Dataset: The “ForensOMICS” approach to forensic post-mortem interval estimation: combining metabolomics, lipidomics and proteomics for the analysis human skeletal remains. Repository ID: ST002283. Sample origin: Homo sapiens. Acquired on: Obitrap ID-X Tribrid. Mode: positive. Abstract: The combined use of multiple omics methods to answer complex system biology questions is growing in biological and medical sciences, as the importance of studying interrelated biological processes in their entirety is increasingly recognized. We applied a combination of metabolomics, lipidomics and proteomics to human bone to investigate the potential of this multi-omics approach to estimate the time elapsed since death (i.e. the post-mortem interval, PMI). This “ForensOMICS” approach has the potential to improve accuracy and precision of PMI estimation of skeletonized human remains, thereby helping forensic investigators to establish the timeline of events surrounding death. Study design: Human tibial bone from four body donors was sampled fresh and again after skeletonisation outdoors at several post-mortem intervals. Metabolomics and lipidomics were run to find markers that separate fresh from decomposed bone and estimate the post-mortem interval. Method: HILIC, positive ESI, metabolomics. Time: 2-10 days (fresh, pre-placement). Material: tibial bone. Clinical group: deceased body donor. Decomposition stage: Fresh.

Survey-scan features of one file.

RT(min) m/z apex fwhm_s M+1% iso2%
3.15 194.1169 9.2e4 42 - -
3.15 350.0928 7.6e4 6 - -
3.15 383.2284 6.8e4 5 - -
3.15 202.1180 6.8e4 4 - -
3.15 273.1549 6.5e4 3 - -
3.15 291.1054 5.2e4 4 - -
3.16 181.0578 3.8e5 5 - -
3.16 204.1336 2.5e5 4 - -
3.16 115.0862 2.5e5 4 - -
3.16 299.1705 1.8e5 4 - -
3.16 158.0807 1.4e5 8 - -
3.16 419.3151 1.4e5 6 29 -
3.16 269.1236 9.1e4 4 - -
3.16 393.3108 7.1e4 2 - -
3.16 142.0494 6.3e4 3 - -
3.16 125.1069 6.3e4 6 - -
3.16 342.2017 6.0e4 4 - -
3.16 452.2770 5.8e4 9 - -
3.16 149.0704 5.0e4 15 - -
3.17 168.0650 7.8e4 4 - -
3.17 265.1286 7.0e4 3 - -
3.17 211.1435 6.4e4 9 - -
3.17 122.0960 5.8e4 12 - -
3.17 231.0969 5.7e4 5 - -
3.17 315.1654 5.0e4 3 - -
3.17 314.1701 2.4e5 7 12 -
3.17 302.1337 2.0e5 4 13 -
3.17 324.1157 1.3e5 6 - -
3.17 336.1521 1.2e5 13 - -
3.17 240.1335 8.6e4 8 - -
3.17 183.1122 8.0e4 4 - -
3.17 359.2282 7.7e4 4 - -
3.17 201.9750 7.5e4 8 - -
3.17 464.3724 7.1e4 4 - -
3.17 269.1591 7.0e4 5 - -
3.17 130.1334 6.2e4 5 - -
3.17 124.0753 4.9e4 7 - -
3.18 128.0701 1.3e5 6 - -
3.18 347.1919 8.7e4 3 - -
3.18 474.2897 8.4e4 9 39 -
3.18 225.1590 7.9e4 12 - -
3.18 239.1383 6.9e4 6 - -
3.18 100.0753 6.8e4 6 - -
3.18 178.1220 5.3e4 18 - -
3.19 496.3030 7.5e4 9 57 -
3.21 127.0497 9.9e4 5 - -
3.22 712.0046 2.9e5 18 - -
3.22 638.4695 2.9e5 18 - -
3.22 704.5086 2.8e5 26 - -
3.22 835.5834 2.3e5 6 - -
3.22 772.6122 1.5e5 16 - -
3.22 814.5738 1.3e5 5 - -
3.22 288.1545 1.2e5 12 - -
3.22 430.2641 1.1e5 10 - -
3.22 744.5812 9.9e4 5 - -
3.22 552.4817 9.2e4 5 - -
3.22 905.6932 9.1e4 25 - -
3.22 518.3156 8.4e4 7 - -
3.22 822.0697 8.2e4 6 90 -
3.22 255.2059 8.1e4 5 - -
3.22 512.4143 8.0e4 2 - -
3.22 524.7072 8.0e4 6 - -
3.22 536.4017 7.4e4 19 - -
3.22 380.1903 6.5e4 5 - -
3.22 260.1848 6.5e4 6 - -
3.22 540.3285 6.5e4 5 - -
3.22 888.1080 5.3e4 5 - -
3.22 804.4868 5.0e4 8 - -
3.23 128.1429 9.5e4 4 - -
3.23 386.2386 8.1e4 6 - -
3.23 214.1542 6.1e4 3 - -
3.23 432.1520 6.0e4 4 - -
3.23 327.1653 5.6e4 11 - -
3.24 341.1802 2.0e5 5 - -
3.24 350.1316 6.9e4 4 - -
3.24 169.0326 5.6e4 3 - -
3.24 295.1754 5.5e4 5 - -
3.25 755.5289 2.8e5 26 - -
3.25 726.5217 2.2e5 27 - -
3.25 385.2075 2.0e5 8 13 -
3.25 297.1799 1.9e5 5 - -
3.25 407.1892 1.8e5 5 17 -
3.25 363.1621 1.5e5 4 - -
3.25 154.0493 1.3e5 4 - -
3.25 310.1366 1.0e5 6 - -
3.25 350.1680 9.7e4 4 - -
3.25 219.1736 9.4e4 5 - -
3.25 328.1493 8.7e4 4 - -
3.25 562.3418 6.9e4 6 - -
3.25 242.1743 6.8e4 3 - -
3.25 420.2212 5.3e4 5 - -
3.26 229.1539 4.0e5 4 14 -
3.26 228.1335 3.7e5 4 12 -
3.26 211.1070 3.6e5 4 11 -
3.26 153.0653 3.3e5 4 - -
3.26 140.0701 1.6e5 5 - -
3.26 564.2647 1.2e5 4 28 -
3.26 414.1744 1.2e5 4 - -
3.26 129.0654 1.1e5 4 - -
3.26 861.6676 8.5e4 11 - -
3.26 272.1709 8.5e4 3 - -
3.26 286.1864 7.6e4 5 - -
3.26 612.5028 7.5e4 8 - -
3.26 112.0752 6.8e4 6 - -
3.26 773.6154 6.2e4 27 - -
3.26 572.9319 6.1e4 25 - -
3.26 398.2390 5.5e4 6 - -
3.26 187.1071 5.4e4 6 - -
3.26 113.0341 5.4e4 3 - -
3.26 923.6354 5.1e4 22 - -
3.27 259.1756 2.0e5 5 - -
3.27 252.0737 2.0e5 4 13 -
3.27 196.1074 1.2e5 5 - -
3.27 463.2267 5.5e4 2 - -
3.27 498.2546 5.3e4 6 - -
3.28 449.2112 2.5e5 3 22 -
3.29 297.1535 2.7e5 6 - -
3.29 314.1800 2.2e5 6 16 -
3.29 338.1313 1.7e5 6 - -
3.29 475.2178 1.0e5 6 - -
3.29 366.1656 6.0e4 5 - -
3.30 494.8105 1.9e5 12 - -
3.30 316.1493 1.7e5 5 - -
3.30 245.1488 1.6e5 7 - -
3.30 549.0603 1.1e5 12 - -
3.30 308.1572 1.0e5 5 - -
3.30 520.2364 1.0e5 5 - -
3.30 131.0810 8.9e4 4 - -
3.30 436.1795 8.6e4 5 - -
3.30 341.0793 7.7e4 3 - -
3.30 414.1977 7.1e4 5 - -
3.30 613.3538 5.8e4 8 - -
3.32 319.1354 2.2e5 7 21 -
3.32 534.0508 1.4e5 10 69 -
3.32 157.0966 1.3e5 5 - -
3.32 668.9817 6.3e4 15 - -
3.32 328.1258 6.2e4 5 - -
3.32 445.2872 5.8e4 21 - -
3.32 508.9931 4.9e4 4 - -
3.33 513.3855 2.4e5 37 19 -
3.33 799.5547 1.4e5 10 - -
3.33 578.0768 1.4e5 15 - -
3.33 224.1000 1.4e5 6 - -
3.33 321.1524 1.3e5 5 - -
3.33 526.4298 1.1e5 25 - -
3.33 306.1437 7.9e4 5 - -
3.33 638.9711 7.9e4 5 - -
3.33 248.0997 7.1e4 4 - -
3.33 282.1437 7.1e4 5 - -
3.33 267.1307 6.9e4 6 - -
3.33 342.2117 6.9e4 7 - -
3.33 180.1378 6.2e4 5 - -
3.33 584.3549 5.8e4 6 - -
3.33 424.3625 5.5e4 21 - -
3.33 226.1179 5.3e4 5 - -
3.33 452.3937 5.0e4 36 - -
3.34 253.1274 4.1e5 5 10 -
3.34 549.9159 3.5e5 29 - -
3.34 171.1486 3.5e5 17 11 -
3.34 733.5160 3.0e5 28 45 -
3.34 527.9029 2.7e5 26 - -
3.34 548.3917 2.0e5 19 92 -
3.34 777.5417 1.9e5 27 85 -
3.34 836.0848 1.7e5 11 - -
3.34 535.9003 1.7e5 37 - -
3.34 240.2314 1.4e5 5 - -
3.34 592.4179 1.4e5 4 - -
3.34 580.4278 1.4e5 3 - -
3.34 185.0914 1.2e5 8 - -
3.34 190.0969 1.0e5 3 - -
3.34 299.1705 9.9e4 4 - -
3.34 198.1230 9.2e4 4 - -
3.34 539.0479 9.0e4 22 - -
3.34 245.1852 8.6e4 5 - -
3.34 836.5862 8.3e4 10 - -
3.34 616.9578 8.1e4 16 - -
3.34 565.3591 8.0e4 5 - -
3.34 924.1376 7.8e4 5 - -
3.34 598.0840 6.6e4 6 - -
3.34 636.7783 6.6e4 12 - -
3.34 568.7331 6.5e4 28 - -
3.34 365.2771 6.5e4 3 - -
3.34 651.1190 6.4e4 9 - -
3.34 357.2238 5.9e4 3 - -
3.34 351.1635 5.8e4 3 - -
3.34 298.0887 5.8e4 5 - -
3.34 757.0331 5.7e4 11 - -
3.34 887.6066 5.4e4 10 - -
3.34 469.8615 5.3e4 10 - -
3.34 609.3851 5.3e4 20 - -
3.34 245.0987 5.1e4 3 - -
3.34 133.0854 5.0e4 20 - -
3.34 628.3817 5.0e4 11 - -
3.35 298.1851 2.2e5 5 - -
3.35 156.1126 1.4e5 5 - -
3.35 276.1067 7.8e4 4 - -
3.38 151.0609 3.5e5 4 - -
3.38 142.1222 1.2e5 5 - -
3.39 608.3835 1.6e5 18 - -
3.39 880.1109 1.4e5 6 - -
3.39 209.1012 1.1e5 6 - -
3.39 397.2074 1.1e5 6 22 -
3.39 491.8746 1.1e5 24 - -
3.39 920.6848 9.7e4 25 - -
3.39 455.2604 9.6e4 6 - -
3.39 568.3985 9.5e4 16 - -
3.39 636.4433 8.9e4 2 - -
3.39 570.4557 8.5e4 27 - -
3.39 521.3334 8.1e4 27 - -
3.39 254.1589 8.0e4 6 - -
3.39 496.4197 7.4e4 20 - -
3.39 419.1894 7.3e4 4 - -
3.39 568.4765 6.7e4 21 - -
3.39 309.1526 6.2e4 4 - -
3.39 128.0702 5.4e4 5 - -
3.39 735.0205 5.1e4 26 - -
3.39 672.4081 5.0e4 19 - -
3.40 102.1273 6.9e4 11 - -
3.40 355.1605 5.3e4 6 - -
3.41 268.0895 5.5e4 4 - -
3.42 813.5701 2.8e5 21 - -
3.42 756.0306 2.1e5 26 - -
3.42 228.1334 1.8e5 4 - -
3.42 250.1153 1.7e5 4 - -
3.42 860.6639 1.6e5 28 - -
3.42 184.0961 1.6e5 6 - -
3.42 857.5962 1.5e5 11 - -
3.42 800.0564 1.3e5 19 - -
3.42 115.0861 1.2e5 4 - -
3.42 721.5045 1.1e5 17 46 -
3.42 821.5675 1.1e5 10 - -
3.42 879.6093 1.1e5 24 - -
3.42 482.4040 1.1e5 28 - -
3.42 788.6068 8.5e4 26 - -
3.42 137.1068 8.4e4 4 - -
3.42 508.4558 8.3e4 11 - -
3.42 843.5806 8.2e4 10 - -
3.42 865.5935 7.5e4 12 - -
3.42 817.6414 7.1e4 25 - -
3.42 406.2053 6.7e4 6 - -
3.42 468.3883 6.6e4 28 - -
3.42 458.2599 5.5e4 6 - -
3.42 577.8667 5.4e4 18 - -
3.42 480.4248 5.3e4 28 - -
3.42 149.1068 5.2e4 5 - -
3.42 286.1864 5.1e4 3 - -
3.43 792.5603 1.7e5 15 - -
3.43 712.5060 1.2e5 25 - -
3.43 264.1255 5.9e4 5 - -
3.44 272.1595 1.9e5 6 - -
3.44 948.7162 1.6e5 25 - -
3.44 992.7422 1.3e5 17 67 -
3.44 328.1491 9.8e4 7 - -
3.44 902.1241 7.6e4 27 - -
3.44 778.5447 7.3e4 21 - -
3.44 373.2076 6.4e4 7 - -
3.44 540.4454 6.1e4 34 - -
3.44 921.6885 5.4e4 28 - -
3.44 569.0667 5.3e4 7 - -
3.44 144.1014 4.9e4 4 - -
3.44 877.6618 4.9e4 15 - -
3.46 294.1414 1.4e5 6 - -
3.46 167.0808 7.7e4 6 - -
3.46 184.1073 7.1e4 6 - -
3.46 139.0860 6.9e4 6 - -
3.46 255.1329 5.6e4 6 - -
3.48 210.0841 3.3e5 5 - -
3.48 102.0545 2.0e5 3 - -
3.48 213.1226 1.6e5 11 - -
3.48 121.0391 1.3e5 4 - -
3.48 453.3425 1.3e5 6 - -
3.48 131.0809 8.1e4 6 - -
3.48 655.8781 6.9e4 4 - -
3.48 114.0544 6.8e4 6 - -
3.48 153.0628 5.6e4 4 - -
3.49 265.1173 3.4e5 5 16 -
3.49 229.0981 1.1e5 3 - -
3.49 607.4278 9.6e4 17 - -
3.49 287.1592 6.0e4 6 - -
3.51 324.1155 3.5e5 4 16 -
3.51 302.1336 3.3e5 5 17 -
3.51 814.0718 2.7e5 10 16 -
3.51 283.2118 2.4e5 5 20 -
3.51 282.1438 2.4e5 5 - -
3.51 287.0992 2.1e5 6 - -
3.51 904.6901 2.0e5 9 - -
3.51 668.4799 1.8e5 9 - -
3.51 227.1018 1.7e5 6 - -
3.51 321.1523 1.7e5 4 - -
3.51 816.6380 1.4e5 37 - -
3.51 173.4607 1.3e5 7 - -
3.51 114.0909 1.3e5 33 - -
3.51 684.5597 1.2e5 12 33 -
3.51 130.1221 1.1e5 4 - -
3.51 652.4093 1.0e5 10 35 -
3.51 433.2828 8.6e4 21 - -
3.51 528.3125 7.4e4 6 - -
3.51 311.1340 6.7e4 3 - -
3.51 597.7494 6.6e4 6 - -
3.51 486.2333 6.2e4 3 - -
3.51 740.4615 6.1e4 14 - -
3.51 554.8308 5.5e4 5 - -
3.51 665.7950 5.4e4 9 - -
3.51 555.3120 5.2e4 6 - -
3.51 666.4204 4.9e4 14 - -
3.51 129.0653 4.9e4 6 - -
3.52 116.1177 2.5e5 3 - -
3.52 690.4928 1.3e5 19 - -
3.52 199.1070 8.3e4 4 - -
3.52 389.2569 7.5e4 22 - -
3.52 360.1871 6.3e4 4 - -
3.52 208.1324 6.2e4 5 - -
3.52 254.1491 5.8e4 5 - -
3.52 945.6478 5.0e4 11 95 -
3.54 278.1123 6.1e4 5 - -
3.54 844.5840 5.5e4 14 - -
3.54 518.3155 5.4e4 9 - -
3.54 599.8796 4.9e4 9 - -
3.55 276.1696 1.4e5 6 - -
3.55 273.1548 8.1e4 6 - -
3.56 528.4046 1.0e5 52 - -
3.56 111.0912 8.8e4 13 - -
3.56 266.1118 6.3e4 12 - -
3.56 554.3913 5.1e4 13 - -
3.57 295.1367 2.7e5 8 - -
3.57 256.1283 2.7e5 6 14 -
3.57 563.4013 1.7e5 7 - -
3.57 179.9695 1.3e5 3 - -
3.57 231.1695 1.1e5 5 - -
3.57 270.1075 8.4e4 11 - -
3.57 610.3693 6.5e4 6 - -
3.57 479.3081 5.7e4 14 - -
3.57 346.2764 5.7e4 13 - -
3.57 336.1520 5.4e4 13 - -
3.57 124.0388 5.2e4 8 - -
3.58 171.0758 3.9e5 5 10 -
3.58 150.0578 5.9e4 5 - -
3.59 187.0570 2.7e5 6 - -
3.59 164.0734 1.2e5 3 - -
3.59 314.1699 9.1e4 10 - -
3.59 584.3545 8.9e4 3 - -
3.59 511.3258 6.8e4 16 - -
3.59 540.3290 6.7e4 8 - -
3.59 398.2025 6.2e4 5 - -
3.59 713.0074 6.0e4 14 - -
3.59 116.1065 6.0e4 3 - -
3.59 612.7586 5.2e4 10 - -
3.60 562.3411 5.8e4 8 - -
3.61 215.1019 1.2e5 5 - -
3.61 140.0700 5.2e4 12 - -
3.62 251.1745 1.4e5 5 18 -
3.62 229.1175 9.1e4 6 - -
3.62 205.9613 7.3e4 13 - -
3.63 321.1522 1.9e5 5 18 -
3.63 349.1825 1.8e5 8 - -
3.63 251.0993 1.8e5 5 - -
3.63 305.1561 1.7e5 8 15 -
3.63 237.0837 1.7e5 5 - -
3.63 393.2090 1.7e5 8 - -
3.63 437.2347 1.6e5 8 19 -
3.63 261.1299 1.3e5 8 - -
3.63 481.2606 1.1e5 9 32 -
3.63 525.2865 8.6e4 9 29 -
3.63 357.2237 7.8e4 4 - -
3.63 465.1943 5.5e4 4 - -
3.64 226.0678 1.2e5 5 - -
3.64 409.1827 9.5e4 7 - -
3.64 281.1233 7.2e4 5 - -
3.64 497.2346 7.0e4 9 - -
3.64 569.3123 6.4e4 7 27 -
3.64 365.1567 5.6e4 9 - -
3.64 664.4344 5.5e4 6 - -
3.65 299.1703 1.1e5 9 - -
3.65 237.9986 7.5e4 8 - -
3.66 290.1101 1.1e5 5 - -
3.67 289.1860 2.6e5 6 10 -
3.67 322.1364 1.4e5 6 - -
3.67 167.0785 1.0e5 8 - -
3.67 269.0888 8.7e4 5 - -
3.67 172.0962 5.6e4 8 - -
3.67 708.4601 5.2e4 7 96 -
3.67 122.0706 5.1e4 2 - -
3.68 573.8480 3.4e5 11 18 -
3.68 524.3697 2.1e5 6 24 -
3.68 300.1543 1.5e5 6 21 -
3.68 213.1226 1.5e5 11 - -
3.68 219.9881 1.2e5 6 - -
3.68 177.9665 9.1e4 8 - -
3.68 188.1274 8.7e4 6 - -
3.68 511.8217 8.0e4 13 - -
3.68 191.9933 7.7e4 5 - -
3.68 202.9617 6.8e4 6 - -
3.68 268.1280 6.8e4 8 - -
3.68 752.4860 5.4e4 5 - -
3.68 620.4085 4.9e4 6 49 -
3.69 329.0040 1.5e5 13 - -
3.69 527.8422 1.1e5 7 - -
3.69 225.1225 9.4e4 6 - -
3.69 571.8525 9.4e4 11 - -
3.69 686.4471 6.4e4 6 63 -
